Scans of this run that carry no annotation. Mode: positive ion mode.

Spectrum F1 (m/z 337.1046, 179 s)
| m/z | rel. int. |
|---|---|
| 337.105 | 999 |
| 149.042 | 29 |

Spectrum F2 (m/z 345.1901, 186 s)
| m/z | rel. int. |
|---|---|
| 327.159 | 28 |
| 283.155 | 21 |
| 253.141 | 46 |
| 239.125 | 61 |
| 217.817 | 22 |
| 207.099 | 476 |
| 177.089 | 999 |
| 163.073 | 460 |
| 147.918 | 23 |

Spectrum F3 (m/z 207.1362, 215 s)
| m/z | rel. int. |
|---|---|
| 207.136 | 999 |
| 191.114 | 44 |
| 189.127 | 66 |
| 165.127 | 96 |
| 165.114 | 108 |
| 161.096 | 61 |
| 149.133 | 70 |
| 148.087 | 51 |
| 147.117 | 70 |
| 142.115 | 44 |
| 107.085 | 43 |
| 105.070 | 52 |
| 80.948 | 49 |
| 79.912 | 36 |

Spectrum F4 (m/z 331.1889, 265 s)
| m/z | rel. int. |
|---|---|
| 331.188 | 999 |
| 313.179 | 145 |
| 272.300 | 60 |
| 201.127 | 80 |
| 140.144 | 65 |
| 135.081 | 62 |
| 133.101 | 109 |
| 123.080 | 84 |
| 121.065 | 108 |
| 107.085 | 74 |
| 105.070 | 94 |
| 95.086 | 91 |
| 93.070 | 55 |

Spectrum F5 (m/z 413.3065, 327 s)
| m/z | rel. int. |
|---|---|
| 413.310 | 514 |
| 395.295 | 999 |
| 377.282 | 314 |
| 185.096 | 267 |
| 175.112 | 149 |
| 173.096 | 241 |
| 165.091 | 119 |
| 161.096 | 153 |
| 145.101 | 155 |
| 133.101 | 117 |
| 121.101 | 131 |
| 119.086 | 182 |
| 111.117 | 332 |
| 107.086 | 168 |
| 105.070 | 154 |
| 95.086 | 219 |
| 93.070 | 145 |
| 81.070 | 268 |

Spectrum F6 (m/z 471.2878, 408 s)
| m/z | rel. int. |
|---|---|
| 471.287 | 999 |
| 379.224 | 150 |
| 234.142 | 31 |
| 187.164 | 24 |

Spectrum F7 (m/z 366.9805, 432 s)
| m/z | rel. int. |
|---|---|
| 366.980 | 533 |
| 351.957 | 39 |
| 332.012 | 999 |
| 316.988 | 584 |

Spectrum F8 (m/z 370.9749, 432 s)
| m/z | rel. int. |
|---|---|
| 370.975 | 789 |
| 355.952 | 47 |
| 336.006 | 539 |
| 334.009 | 999 |
| 320.983 | 302 |
| 318.985 | 659 |

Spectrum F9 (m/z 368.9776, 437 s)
| m/z | rel. int. |
|---|---|
| 368.978 | 792 |
| 353.952 | 49 |
| 334.009 | 999 |
| 332.012 | 493 |
| 319.260 | 23 |
| 318.985 | 628 |
| 316.989 | 291 |
| 243.067 | 22 |
| 91.904 | 33 |

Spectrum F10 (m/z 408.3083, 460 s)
| m/z | rel. int. |
|---|---|
| 381.424 | 57 |
| 334.106 | 69 |
| 295.273 | 59 |
| 266.173 | 117 |
| 250.178 | 724 |
| 221.175 | 289 |
| 217.275 | 71 |
| 206.151 | 120 |
| 192.136 | 142 |
| 178.121 | 206 |
| 164.105 | 162 |
| 150.089 | 174 |
| 136.073 | 94 |
| 122.058 | 82 |
| 108.042 | 80 |
| 94.027 | 401 |
| 90.977 | 77 |
| 81.019 | 999 |

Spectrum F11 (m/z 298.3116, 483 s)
| m/z | rel. int. |
|---|---|
| 298.311 | 999 |
| 257.267 | 111 |
| 215.999 | 13 |
| 203.185 | 12 |
| 173.988 | 38 |
| 87.977 | 12 |
| 85.101 | 12 |

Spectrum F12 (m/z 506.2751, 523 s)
| m/z | rel. int. |
|---|---|
| 506.279 | 25 |
| 465.335 | 42 |
| 222.062 | 32 |
| 204.051 | 206 |
| 150.041 | 398 |
| 145.101 | 24 |
| 131.086 | 56 |
| 121.101 | 27 |
| 117.070 | 33 |
| 116.053 | 999 |
| 95.086 | 36 |
| 93.070 | 32 |
| 91.054 | 41 |
| 88.022 | 327 |

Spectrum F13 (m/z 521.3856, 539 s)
| m/z | rel. int. |
|---|---|
| 521.388 | 999 |
| 465.849 | 17 |
| 378.778 | 21 |
| 354.062 | 18 |
| 337.199 | 204 |
| 323.184 | 180 |
| 188.134 | 15 |

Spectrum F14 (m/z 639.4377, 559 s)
| m/z | rel. int. |
|---|---|
| 639.437 | 999 |
| 607.415 | 64 |
| 431.252 | 57 |
| 366.216 | 82 |
| 323.200 | 121 |
| 286.154 | 123 |
| 269.153 | 43 |
| 257.150 | 103 |
| 245.152 | 108 |
| 232.143 | 65 |
| 192.113 | 41 |
| 150.101 | 143 |
| 149.093 | 107 |
| 148.086 | 57 |
| 131.046 | 48 |
| 107.047 | 38 |
| 80.023 | 54 |
| 76.075 | 38 |

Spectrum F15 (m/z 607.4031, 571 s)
| m/z | rel. int. |
|---|---|
| 607.412 | 999 |
| 589.460 | 125 |
| 515.353 | 85 |
| 501.335 | 47 |
| 401.245 | 194 |
| 314.107 | 30 |
| 295.166 | 72 |
| 149.095 | 34 |
| 101.984 | 24 |
| 91.906 | 40 |

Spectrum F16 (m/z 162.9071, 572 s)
| m/z | rel. int. |
|---|---|
| 162.908 | 230 |
| 123.079 | 255 |
| 122.128 | 165 |
| 122.071 | 291 |
| 105.033 | 720 |
| 80.952 | 143 |
| 80.948 | 999 |
| 78.058 | 150 |

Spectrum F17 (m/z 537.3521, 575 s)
| m/z | rel. int. |
|---|---|
| 537.352 | 999 |
| 501.426 | 106 |
| 299.305 | 69 |
| 282.279 | 285 |
| 281.293 | 83 |
| 255.063 | 157 |

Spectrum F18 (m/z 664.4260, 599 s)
| m/z | rel. int. |
|---|---|
| 623.407 | 999 |
| 485.303 | 231 |
| 389.246 | 28 |
| 347.198 | 37 |
| 345.183 | 266 |
| 303.172 | 33 |
| 245.151 | 24 |
| 162.102 | 85 |
| 161.094 | 21 |

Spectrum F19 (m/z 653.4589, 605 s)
| m/z | rel. int. |
|---|---|
| 653.462 | 999 |
| 612.602 | 45 |
| 431.256 | 61 |
| 401.462 | 40 |
| 380.232 | 308 |
| 365.209 | 302 |
| 349.215 | 78 |
| 323.201 | 63 |
| 274.154 | 71 |
| 269.151 | 72 |
| 259.130 | 69 |
| 243.134 | 42 |
| 205.119 | 42 |
| 161.094 | 80 |
| 151.823 | 37 |
| 149.094 | 74 |
| 148.086 | 152 |
| 147.078 | 72 |

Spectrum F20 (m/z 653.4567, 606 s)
| m/z | rel. int. |
|---|---|
| 653.456 | 999 |
| 445.273 | 57 |
| 431.254 | 150 |
| 415.260 | 101 |
| 380.234 | 85 |
| 365.209 | 125 |
| 339.193 | 38 |
| 325.178 | 28 |
| 323.199 | 52 |
| 309.184 | 60 |
| 274.153 | 30 |
| 269.151 | 53 |
| 245.151 | 40 |
| 205.121 | 45 |
| 161.094 | 43 |
| 149.095 | 94 |
| 148.086 | 126 |
| 147.078 | 98 |

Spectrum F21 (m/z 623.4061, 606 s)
| m/z | rel. int. |
|---|---|
| 623.404 | 999 |
| 485.302 | 189 |
| 389.244 | 31 |
| 347.196 | 49 |
| 345.183 | 283 |
| 222.156 | 32 |
| 204.960 | 25 |
| 175.109 | 29 |
| 162.101 | 66 |
| 161.094 | 28 |
| 91.905 | 44 |

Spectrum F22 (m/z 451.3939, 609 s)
| m/z | rel. int. |
|---|---|
| 451.397 | 999 |
| 313.254 | 231 |
| 191.143 | 257 |
| 189.164 | 153 |
| 165.127 | 376 |
| 163.148 | 202 |
| 163.111 | 285 |
| 151.148 | 570 |
| 149.133 | 313 |
| 149.096 | 336 |
| 137.132 | 413 |
| 135.117 | 254 |
| 123.117 | 349 |
| 121.101 | 279 |
| 109.101 | 582 |
| 95.086 | 528 |
| 83.086 | 167 |
| 81.070 | 294 |

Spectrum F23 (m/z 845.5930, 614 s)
| m/z | rel. int. |
|---|---|
| 845.594 | 890 |
| 567.297 | 999 |
| 566.288 | 187 |
| 494.267 | 123 |
| 493.260 | 81 |
| 479.238 | 83 |
| 427.264 | 41 |
| 421.237 | 115 |
| 299.024 | 43 |
| 201.222 | 44 |
| 145.953 | 40 |
| 91.903 | 40 |

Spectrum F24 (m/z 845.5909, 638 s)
| m/z | rel. int. |
|---|---|
| 845.590 | 796 |
| 674.208 | 45 |
| 643.812 | 41 |
| 567.297 | 999 |
| 566.290 | 232 |
| 548.688 | 50 |
| 494.267 | 86 |
| 493.258 | 77 |
| 493.186 | 43 |
| 479.252 | 48 |
| 446.085 | 44 |
| 444.171 | 45 |
| 421.240 | 143 |
| 393.282 | 46 |
| 316.215 | 46 |
| 134.845 | 38 |
| 91.908 | 35 |
| 91.902 | 69 |

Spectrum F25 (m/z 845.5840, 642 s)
| m/z | rel. int. |
|---|---|
| 845.590 | 725 |
| 654.974 | 46 |
| 567.297 | 999 |
| 566.288 | 179 |
| 494.266 | 53 |
| 493.263 | 88 |
| 485.658 | 43 |
| 479.247 | 55 |
| 449.276 | 50 |
| 421.239 | 121 |
| 274.315 | 43 |
| 91.903 | 42 |

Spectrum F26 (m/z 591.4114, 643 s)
| m/z | rel. int. |
|---|---|
| 591.407 | 999 |
| 573.462 | 165 |
| 551.944 | 93 |
| 485.341 | 104 |
| 259.169 | 89 |
| 95.086 | 115 |
| 94.920 | 85 |
| 81.070 | 96 |

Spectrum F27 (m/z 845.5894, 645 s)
| m/z | rel. int. |
|---|---|
| 845.590 | 807 |
| 567.297 | 999 |
| 566.287 | 239 |
| 494.266 | 116 |
| 493.259 | 76 |
| 421.237 | 137 |
| 230.109 | 42 |

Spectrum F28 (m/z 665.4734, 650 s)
| m/z | rel. int. |
|---|---|
| 665.472 | 278 |
| 597.447 | 55 |
| 431.213 | 28 |
| 237.110 | 445 |
| 193.120 | 999 |
| 93.064 | 27 |

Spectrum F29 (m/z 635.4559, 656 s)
| m/z | rel. int. |
|---|---|
| 635.453 | 999 |
| 599.462 | 110 |
| 529.304 | 46 |
| 520.534 | 41 |
| 439.970 | 38 |
| 428.267 | 112 |
| 413.244 | 101 |
| 365.855 | 43 |
| 177.164 | 37 |
| 161.094 | 40 |
| 115.871 | 32 |
| 115.126 | 32 |
| 109.101 | 58 |
| 95.085 | 48 |
| 81.070 | 48 |

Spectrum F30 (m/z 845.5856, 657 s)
| m/z | rel. int. |
|---|---|
| 845.586 | 847 |
| 577.148 | 52 |
| 567.385 | 68 |
| 567.297 | 999 |
| 566.293 | 231 |
| 494.269 | 125 |
| 493.256 | 61 |
| 479.248 | 72 |
| 453.471 | 45 |
| 449.264 | 77 |
| 421.240 | 140 |
| 315.240 | 42 |

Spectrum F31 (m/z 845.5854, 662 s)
| m/z | rel. int. |
|---|---|
| 845.582 | 768 |
| 816.031 | 40 |
| 567.297 | 999 |
| 566.286 | 200 |
| 494.266 | 77 |
| 493.261 | 64 |
| 479.245 | 76 |
| 475.400 | 45 |
| 421.239 | 139 |
| 323.218 | 55 |
| 312.748 | 39 |
| 303.702 | 43 |
| 91.906 | 40 |

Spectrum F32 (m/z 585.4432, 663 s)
| m/z | rel. int. |
|---|---|
| 585.446 | 999 |
| 534.439 | 29 |
| 307.152 | 804 |
| 135.116 | 32 |
| 109.853 | 24 |
| 109.102 | 108 |
| 104.050 | 27 |
| 95.086 | 35 |
| 91.906 | 36 |
| 81.070 | 31 |

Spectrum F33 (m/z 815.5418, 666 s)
| m/z | rel. int. |
|---|---|
| 815.547 | 159 |
| 537.250 | 999 |
| 536.244 | 195 |
| 519.239 | 460 |
| 475.210 | 154 |
| 463.212 | 188 |
| 449.198 | 68 |
| 270.084 | 29 |
| 95.086 | 35 |
| 91.905 | 41 |
| 81.070 | 29 |
| 79.967 | 27 |

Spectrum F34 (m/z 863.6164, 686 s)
| m/z | rel. int. |
|---|---|
| 863.621 | 999 |
| 623.411 | 148 |
| 425.216 | 126 |
| 381.228 | 86 |
| 324.191 | 60 |
| 197.081 | 111 |
| 185.190 | 84 |
| 141.016 | 68 |
| 97.101 | 214 |
| 83.085 | 73 |

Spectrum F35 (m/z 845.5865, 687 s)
| m/z | rel. int. |
|---|---|
| 845.593 | 744 |
| 757.591 | 30 |
| 567.297 | 999 |
| 566.289 | 202 |
| 520.680 | 30 |
| 509.133 | 29 |
| 507.275 | 30 |
| 494.268 | 106 |
| 493.261 | 77 |
| 479.244 | 58 |
| 449.270 | 35 |
| 421.239 | 117 |
| 358.005 | 36 |
| 91.903 | 37 |

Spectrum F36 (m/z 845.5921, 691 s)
| m/z | rel. int. |
|---|---|
| 845.590 | 833 |
| 650.970 | 33 |
| 579.060 | 40 |
| 567.384 | 52 |
| 567.296 | 999 |
| 567.211 | 71 |
| 566.289 | 202 |
| 494.271 | 144 |
| 493.260 | 51 |
| 479.245 | 48 |
| 426.939 | 33 |
| 421.238 | 208 |
| 360.214 | 32 |
| 143.918 | 32 |

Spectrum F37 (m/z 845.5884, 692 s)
| m/z | rel. int. |
|---|---|
| 845.592 | 856 |
| 567.297 | 999 |
| 566.288 | 222 |
| 507.276 | 36 |
| 494.268 | 125 |
| 493.258 | 51 |
| 479.243 | 75 |
| 421.240 | 165 |
| 307.993 | 35 |
| 158.118 | 32 |
| 90.977 | 42 |

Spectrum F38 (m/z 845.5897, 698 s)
| m/z | rel. int. |
|---|---|
| 845.592 | 975 |
| 652.031 | 36 |
| 567.297 | 999 |
| 566.291 | 247 |
| 494.269 | 105 |
| 493.262 | 70 |
| 479.243 | 45 |
| 449.269 | 56 |
| 421.237 | 109 |
| 241.216 | 52 |
| 185.190 | 34 |
| 111.117 | 42 |
| 97.101 | 42 |
| 91.903 | 55 |

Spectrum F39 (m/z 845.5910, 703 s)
| m/z | rel. int. |
|---|---|
| 845.589 | 776 |
| 567.297 | 999 |
| 566.288 | 245 |
| 494.269 | 109 |
| 493.260 | 90 |
| 479.244 | 60 |
| 421.239 | 124 |
| 289.714 | 29 |
| 241.217 | 32 |
| 160.847 | 27 |
| 109.102 | 37 |
| 97.101 | 24 |
| 92.974 | 24 |
| 91.902 | 26 |
| 81.070 | 32 |

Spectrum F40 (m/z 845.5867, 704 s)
| m/z | rel. int. |
|---|---|
| 845.591 | 721 |
| 567.297 | 999 |
| 566.289 | 134 |
| 494.268 | 78 |
| 493.260 | 79 |
| 479.244 | 52 |
| 421.239 | 109 |
| 331.275 | 32 |
| 298.734 | 35 |
| 114.129 | 29 |
| 105.863 | 30 |
| 95.086 | 45 |
| 81.070 | 28 |

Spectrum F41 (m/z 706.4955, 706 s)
| m/z | rel. int. |
|---|---|
| 663.454 | 351 |
| 607.391 | 507 |
| 551.329 | 484 |
| 495.266 | 999 |
| 439.203 | 555 |
| 383.141 | 279 |
| 327.078 | 112 |

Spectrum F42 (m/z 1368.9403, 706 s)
| m/z | rel. int. |
|---|---|
| 663.454 | 734 |
| 607.391 | 497 |
| 551.328 | 546 |
| 495.266 | 999 |
| 439.203 | 415 |
| 383.141 | 152 |
| 327.077 | 39 |

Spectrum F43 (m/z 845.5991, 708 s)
| m/z | rel. int. |
|---|---|
| 845.592 | 739 |
| 596.198 | 44 |
| 567.297 | 999 |
| 566.291 | 234 |
| 494.269 | 75 |
| 493.260 | 74 |
| 479.244 | 45 |
| 421.238 | 138 |
| 343.395 | 44 |
| 230.240 | 39 |

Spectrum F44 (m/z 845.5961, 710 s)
| m/z | rel. int. |
|---|---|
| 845.592 | 943 |
| 739.964 | 35 |
| 735.680 | 35 |
| 678.350 | 35 |
| 588.335 | 35 |
| 567.297 | 999 |
| 566.288 | 182 |
| 521.991 | 35 |
| 494.267 | 98 |
| 493.262 | 86 |
| 479.243 | 40 |
| 421.239 | 108 |
| 107.086 | 28 |
| 95.085 | 32 |
| 81.070 | 34 |

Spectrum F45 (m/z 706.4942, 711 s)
| m/z | rel. int. |
|---|---|
| 663.455 | 292 |
| 661.316 | 24 |
| 607.392 | 445 |
| 607.299 | 32 |
| 551.328 | 469 |
| 495.266 | 999 |
| 439.204 | 445 |
| 404.403 | 30 |
| 383.140 | 183 |
| 327.079 | 101 |
| 298.112 | 24 |
| 187.150 | 21 |

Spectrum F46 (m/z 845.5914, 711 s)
| m/z | rel. int. |
|---|---|
| 845.592 | 785 |
| 567.297 | 999 |
| 566.290 | 178 |
| 517.446 | 34 |
| 494.269 | 105 |
| 493.260 | 94 |
| 479.244 | 80 |
| 421.242 | 135 |
| 235.948 | 22 |
| 179.144 | 24 |
| 127.881 | 24 |
| 121.101 | 24 |
| 95.086 | 30 |
| 81.070 | 46 |

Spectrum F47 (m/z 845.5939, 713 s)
| m/z | rel. int. |
|---|---|
| 845.590 | 730 |
| 567.297 | 999 |
| 566.289 | 223 |
| 494.270 | 94 |
| 493.258 | 60 |
| 479.244 | 41 |
| 473.316 | 29 |
| 449.271 | 48 |
| 421.239 | 106 |
| 312.663 | 24 |
| 257.104 | 25 |
| 169.152 | 27 |
| 147.808 | 26 |
| 121.101 | 30 |
| 95.086 | 38 |
| 93.069 | 38 |
| 91.905 | 29 |

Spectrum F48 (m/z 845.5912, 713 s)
| m/z | rel. int. |
|---|---|
| 845.592 | 723 |
| 567.296 | 999 |
| 566.289 | 228 |
| 494.267 | 75 |
| 493.260 | 81 |
| 479.246 | 51 |
| 449.266 | 28 |
| 435.251 | 28 |
| 421.237 | 122 |
| 306.319 | 22 |
| 291.222 | 26 |
| 278.221 | 20 |
| 241.782 | 21 |
| 121.101 | 31 |
| 81.070 | 30 |
| 79.980 | 20 |

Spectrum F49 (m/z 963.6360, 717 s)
| m/z | rel. int. |
|---|---|
| 963.637 | 999 |
| 919.638 | 87 |
| 775.568 | 65 |
| 514.792 | 51 |
| 498.526 | 45 |
| 463.339 | 376 |
| 445.330 | 210 |
| 435.309 | 334 |
| 417.296 | 263 |
| 339.739 | 54 |
| 319.263 | 121 |
| 291.229 | 122 |
| 253.142 | 54 |
| 235.131 | 132 |
| 167.068 | 202 |
| 126.027 | 41 |
| 125.155 | 50 |
| 91.904 | 94 |

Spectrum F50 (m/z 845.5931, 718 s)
| m/z | rel. int. |
|---|---|
| 845.590 | 854 |
| 595.760 | 34 |
| 567.297 | 999 |
| 566.291 | 228 |
| 541.373 | 34 |
| 494.267 | 96 |
| 493.258 | 87 |
| 479.243 | 63 |
| 421.237 | 151 |
| 169.933 | 28 |
| 118.076 | 22 |
| 81.070 | 22 |

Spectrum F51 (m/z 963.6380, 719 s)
| m/z | rel. int. |
|---|---|
| 963.634 | 999 |
| 775.571 | 119 |
| 703.810 | 51 |
| 463.339 | 427 |
| 445.329 | 263 |
| 435.310 | 323 |
| 417.298 | 174 |
| 319.261 | 115 |
| 310.049 | 47 |
| 291.229 | 135 |
| 235.130 | 69 |
| 205.961 | 55 |
| 167.068 | 110 |

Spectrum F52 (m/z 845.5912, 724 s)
| m/z | rel. int. |
|---|---|
| 845.592 | 780 |
| 775.488 | 27 |
| 567.386 | 55 |
| 567.297 | 999 |
| 566.288 | 238 |
| 494.269 | 95 |
| 493.257 | 62 |
| 486.876 | 30 |
| 479.313 | 28 |
| 479.244 | 78 |
| 465.227 | 38 |
| 421.238 | 129 |
| 390.778 | 24 |
| 389.024 | 28 |
| 129.971 | 23 |
| 81.931 | 21 |
| 81.070 | 21 |

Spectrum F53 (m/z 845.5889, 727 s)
| m/z | rel. int. |
|---|---|
| 845.592 | 945 |
| 567.385 | 58 |
| 567.297 | 999 |
| 566.289 | 200 |
| 566.209 | 35 |
| 507.273 | 41 |
| 494.266 | 96 |
| 493.260 | 63 |
| 479.245 | 90 |
| 476.252 | 33 |
| 449.270 | 50 |
| 421.238 | 112 |
| 407.228 | 29 |
| 266.035 | 25 |
| 95.085 | 22 |

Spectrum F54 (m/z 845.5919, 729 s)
| m/z | rel. int. |
|---|---|
| 845.592 | 842 |
| 768.544 | 27 |
| 658.978 | 26 |
| 567.296 | 999 |
| 566.286 | 220 |
| 507.276 | 42 |
| 494.266 | 99 |
| 493.258 | 71 |
| 479.245 | 55 |
| 456.884 | 23 |
| 449.269 | 51 |
| 421.240 | 115 |
| 361.880 | 24 |
| 265.817 | 23 |
| 129.016 | 20 |
| 91.906 | 40 |
| 91.901 | 26 |
| 81.070 | 21 |

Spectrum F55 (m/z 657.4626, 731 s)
| m/z | rel. int. |
|---|---|
| 626.835 | 21 |
| 589.480 | 999 |
| 402.832 | 23 |
| 195.115 | 21 |
| 90.977 | 109 |

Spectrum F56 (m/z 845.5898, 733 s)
| m/z | rel. int. |
|---|---|
| 845.591 | 762 |
| 567.297 | 999 |
| 566.289 | 206 |
| 506.206 | 26 |
| 494.268 | 140 |
| 493.258 | 68 |
| 479.242 | 44 |
| 449.269 | 46 |
| 421.240 | 132 |
| 91.907 | 35 |
| 84.912 | 20 |

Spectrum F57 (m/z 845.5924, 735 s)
| m/z | rel. int. |
|---|---|
| 845.592 | 724 |
| 567.297 | 999 |
| 566.288 | 183 |
| 494.266 | 89 |
| 493.260 | 66 |
| 479.245 | 69 |
| 476.255 | 24 |
| 421.240 | 139 |
| 407.227 | 33 |
| 260.130 | 27 |
| 91.904 | 27 |

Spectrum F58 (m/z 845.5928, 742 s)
| m/z | rel. int. |
|---|---|
| 845.592 | 814 |
| 731.784 | 27 |
| 702.307 | 24 |
| 567.297 | 999 |
| 566.292 | 213 |
| 545.890 | 25 |
| 541.050 | 24 |
| 507.274 | 37 |
| 494.268 | 108 |
| 493.261 | 59 |
| 479.243 | 68 |
| 421.240 | 135 |
| 351.962 | 23 |
| 297.935 | 25 |

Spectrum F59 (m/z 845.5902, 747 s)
| m/z | rel. int. |
|---|---|
| 845.590 | 789 |
| 567.297 | 999 |
| 566.290 | 168 |
| 507.276 | 32 |
| 494.264 | 81 |
| 493.258 | 90 |
| 479.242 | 65 |
| 449.267 | 47 |
| 424.479 | 22 |
| 421.240 | 148 |
| 407.220 | 32 |
| 88.962 | 20 |

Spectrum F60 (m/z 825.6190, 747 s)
| m/z | rel. int. |
|---|---|
| 825.621 | 999 |
| 597.413 | 153 |
| 557.418 | 266 |
| 291.193 | 103 |
| 243.147 | 48 |
| 144.821 | 41 |
| 122.107 | 35 |
| 122.024 | 40 |

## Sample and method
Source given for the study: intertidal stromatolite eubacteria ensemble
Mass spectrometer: Q Exactive
Preparation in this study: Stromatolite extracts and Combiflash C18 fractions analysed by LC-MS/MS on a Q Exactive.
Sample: setting: intertidal pool
Project: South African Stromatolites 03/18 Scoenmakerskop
